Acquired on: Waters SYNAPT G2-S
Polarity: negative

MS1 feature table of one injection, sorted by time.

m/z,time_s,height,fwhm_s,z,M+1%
499.306,509,6.7e2,7,-,-
535.228,509,5.7e2,20,-,-
673.216,509,5.0e2,8,-,-
861.697,509,4.6e2,19,-,-
899.565,509,4.3e2,13,-,-
499.266,510,1.3e3,33,-,-
438.262,510,9.3e2,67,-,-
468.279,510,6.9e2,11,-,-
362.205,510,4.8e2,20,-,-
776.587,510,4.7e2,29,-,-
402.321,510,3.6e2,13,-,-
441.224,510,3.4e2,7,-,-
185.075,510,3.2e2,13,-,-
479.325,511,8.6e2,14,-,-
625.477,511,4.5e2,14,-,-
481.333,511,4.4e2,17,-,-
725.384,511,3.7e2,9,-,-
381.228,512,7.4e2,39,-,-
845.684,512,7.0e2,15,-,-
778.569,512,6.6e2,15,-,-
517.256,512,6.0e2,31,-,-
636.251,512,5.5e2,24,-,-
794.567,512,5.3e2,14,-,-
294.280,512,4.8e2,38,-,-
831.657,513,1.1e3,49,-,-
526.285,513,9.1e2,9,-,-
808.382,513,7.5e2,10,-,-
385.307,513,5.8e2,26,-,-
365.072,513,5.5e2,4,-,-
536.385,513,5.3e2,19,-,-
96.960,513,4.7e2,4,-,-
600.202,513,4.6e2,16,-,-
619.217,513,4.6e2,8,-,-
746.561,513,4.4e2,21,-,-
568.265,514,1.4e3,47,1,37
699.295,514,1.2e3,16,1,38
675.333,514,5.8e2,21,-,-
816.502,514,4.4e2,12,-,-
379.212,515,1.1e3,77,-,-
677.490,515,6.8e2,15,-,-
872.535,515,4.8e2,9,-,-
269.129,516,1.2e3,6,-,-
549.243,516,8.3e2,17,-,-
553.272,516,6.6e2,7,-,-
572.292,516,6.2e2,30,-,-
507.233,518,1.1e3,13,-,-
515.298,518,8.4e2,18,-,-
529.312,518,6.9e2,37,-,-
282.252,518,6.3e2,20,-,-
521.270,518,6.2e2,35,-,-
567.347,518,6.0e2,16,-,-
956.551,518,6.0e2,16,-,-
761.525,518,5.6e2,19,-,-
372.303,518,5.3e2,43,-,-
577.273,518,4.7e2,10,-,-
241.217,519,1.2e3,30,-,-
609.173,519,9.5e2,17,-,-
605.230,519,8.5e2,29,-,-
569.180,519,7.4e2,22,-,-
464.278,519,5.8e2,15,-,-
483.236,520,1.5e3,7,-,-
670.336,520,8.2e2,11,-,-
670.408,520,7.5e2,35,-,-
523.372,520,6.3e2,17,-,-
878.505,520,5.4e2,10,-,-
824.535,520,4.7e2,17,-,-
848.533,520,4.6e2,15,-,-
613.303,520,4.6e2,6,-,-
541.309,520,4.4e2,13,-,-
681.620,520,3.5e2,8,-,-
865.506,521,9.8e2,14,-,-
466.293,521,8.6e2,6,-,-
807.591,521,5.0e2,25,-,-
758.603,521,4.7e2,9,-,-
818.584,521,4.2e2,14,-,-
528.308,522,1.4e3,42,-,-
566.345,522,1.3e3,22,-,-
799.666,522,1.2e3,77,-,-
277.147,522,8.7e2,20,-,-
622.304,522,8.7e2,34,-,-
555.272,522,8.0e2,18,-,-
443.173,522,7.6e2,65,-,-
616.541,522,7.1e2,48,-,-
480.321,522,6.9e2,5,-,-
905.532,522,5.3e2,10,-,-
368.796,522,5.0e2,17,-,-
535.306,522,4.8e2,22,-,-
511.304,522,3.7e2,13,-,-
544.266,523,1.5e3,40,1,46
571.287,523,1.3e3,37,-,-
515.293,523,9.5e2,7,-,-
612.314,523,7.0e2,9,-,-
508.355,523,5.9e2,46,-,-
596.292,523,5.4e2,16,-,-
348.189,523,5.2e2,13,-,-
588.329,523,4.9e2,10,-,-
313.133,523,4.7e2,13,-,-
663.289,523,4.1e2,8,-,-
895.564,523,3.9e2,7,-,-
317.640,524,9.8e2,56,-,-
535.373,524,6.7e2,29,-,-
552.202,524,5.8e2,20,-,-
592.195,524,5.0e2,11,-,-
553.265,524,5.0e2,9,-,-
479.320,525,1.4e3,46,-,-
427.236,525,1.4e3,4,-,-
513.283,525,8.6e2,24,-,-
834.609,525,8.3e2,18,-,-
925.508,525,8.1e2,15,-,-
743.606,525,7.7e2,54,-,-
771.635,525,6.3e2,29,-,-
300.809,525,5.0e2,31,-,-
410.859,525,4.5e2,26,-,-
279.233,526,1.2e3,66,-,-
901.541,526,6.6e2,23,-,-
778.552,526,5.3e2,9,-,-
317.133,526,4.5e2,8,-,-
777.384,527,1.4e3,53,-,-
803.625,527,1.2e3,63,-,-
465.261,527,1.2e3,16,-,-
657.328,527,9.1e2,6,-,-
586.503,527,8.6e2,64,-,-
745.493,527,7.7e2,14,-,-
530.322,527,6.0e2,24,-,-
570.536,527,5.1e2,34,-,-
506.288,527,4.9e2,9,-,-
725.353,527,4.8e2,12,-,-
342.301,529,1.3e3,70,-,-
903.516,529,1.0e3,28,-,-
618.212,529,9.8e2,58,-,-
607.283,529,5.7e2,11,-,-
575.260,529,5.4e2,21,-,-
733.501,529,5.3e2,9,-,-
900.504,529,4.4e2,29,-,-
860.691,530,1.4e3,49,-,-
808.506,530,1.2e3,32,-,-
883.443,530,1.0e3,40,1,38
466.294,530,8.8e2,18,-,-
855.413,530,6.5e2,22,-,-
539.405,530,6.4e2,57,-,-
531.273,530,5.9e2,19,-,-
381.204,530,5.5e2,8,-,-
876.560,530,5.2e2,7,-,-
540.498,531,1.1e3,72,-,-
834.620,531,9.9e2,16,-,-
800.667,531,7.7e2,43,-,-
804.629,531,6.8e2,49,-,-
504.309,531,6.5e2,19,-,-
808.531,531,5.6e2,18,-,-
857.607,531,5.0e2,15,-,-
779.570,531,4.8e2,9,-,-
520.303,532,8.4e2,29,-,-
844.370,532,4.6e2,18,-,-
257.846,532,3.7e2,9,-,-
781.298,533,1.3e3,11,-,-
682.317,533,1.0e3,42,-,-
553.275,533,8.4e2,18,-,-
495.342,533,7.3e2,33,-,-
843.535,533,6.5e2,10,-,-
931.615,533,6.3e2,32,-,-
827.414,534,1.2e3,26,1,46
480.274,534,1.2e3,8,-,-
856.507,534,1.2e3,134,-,-
831.657,534,1.2e3,37,1,65
468.322,534,9.2e2,56,-,-
499.266,534,7.0e2,6,-,-
1021.521,534,6.8e2,43,-,-
362.204,534,6.5e2,15,-,-
900.571,534,5.7e2,6,-,-
663.290,534,5.5e2,18,-,-
936.455,534,5.2e2,11,-,-
576.476,534,5.1e2,14,-,-
855.656,535,8.4e2,79,-,-
593.269,535,7.1e2,43,-,-
481.334,535,6.5e2,29,-,-
100.934,535,6.3e2,65,-,-
656.336,535,5.0e2,9,-,-
778.389,535,4.0e2,20,-,-
699.375,536,8.5e2,10,-,-
513.279,536,5.3e2,19,-,-
351.219,536,5.3e2,17,-,-
927.509,536,4.7e2,9,-,-
826.405,537,1.2e3,24,-,-
511.302,537,1.2e3,9,-,-
527.289,537,9.6e2,19,-,-
727.365,537,8.4e2,14,-,-
928.526,537,5.9e2,11,-,-
600.226,537,5.7e2,30,-,-
731.581,537,5.6e2,11,-,-
898.576,537,4.8e2,13,-,-
497.251,538,1.4e3,14,-,-
114.934,538,1.4e3,99,-,-
841.397,538,1.1e3,17,1,53
787.389,538,7.0e2,12,-,-
758.604,538,6.2e2,28,-,-
667.307,538,6.2e2,46,-,-
343.155,538,5.5e2,15,-,-
864.556,538,5.2e2,14,-,-
305.124,540,1.5e3,40,-,-
749.404,540,1.1e3,6,-,-
